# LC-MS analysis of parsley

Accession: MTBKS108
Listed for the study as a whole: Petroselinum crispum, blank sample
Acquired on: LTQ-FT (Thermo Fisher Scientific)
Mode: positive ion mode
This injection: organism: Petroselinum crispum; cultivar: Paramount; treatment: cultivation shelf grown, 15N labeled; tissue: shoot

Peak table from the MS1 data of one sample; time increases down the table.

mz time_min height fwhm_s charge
666.2965 58.05 1.1e5 15 -
493.2402 58.05 6.1e4 15 1
705.2501 58.05 4.4e4 15 1
735.1867 58.05 3.6e4 18 1
689.2764 58.05 2.2e4 13 1
683.2889 58.09 5.0e4 20 1
831.2395 58.17 1.5e4 15 1
771.2168 58.29 3.0e4 23 1
491.3385 58.38 1.8e4 15 1
665.2774 58.47 8.6e4 15 1
681.2726 58.47 4.2e4 15 -
682.2739 58.47 4.2e4 15 1
509.2401 58.47 1.5e4 13 1
453.1403 58.51 1.1e5 26 1
634.2152 58.51 8.6e4 23 1
494.1675 58.51 5.7e4 21 1
471.1512 58.51 5.4e4 23 1
617.1889 58.51 4.7e4 23 1
655.1453 58.51 2.3e4 26 1
671.1081 58.51 1.6e4 21 1
781.2008 58.59 1.0e5 18 1
833.2544 58.64 1.5e4 18 1
324.2080 58.68 1.6e4 43 -
396.2238 58.72 8.4e4 15 1
361.1867 58.72 4.5e4 15 1
417.1536 58.72 2.0e4 15 1
663.2623 58.76 3.5e4 20 1
784.2532 58.81 6.0e4 15 2
859.2693 58.81 3.8e4 18 1
765.2274 58.93 8.7e4 17 1
687.2388 58.93 4.9e4 20 1
671.2647 58.93 3.9e4 20 1
701.2689 59.01 1.4e4 17 1
436.1251 59.13 8.8e4 27 1
654.0929 59.13 2.4e4 27 1
983.3232 59.18 9.9e4 15 1
413.1091 59.18 6.3e4 30 1
613.0665 59.18 1.7e4 28 1
259.1499 59.30 1.9e4 23 1
979.3858 59.35 1.8e4 13 1
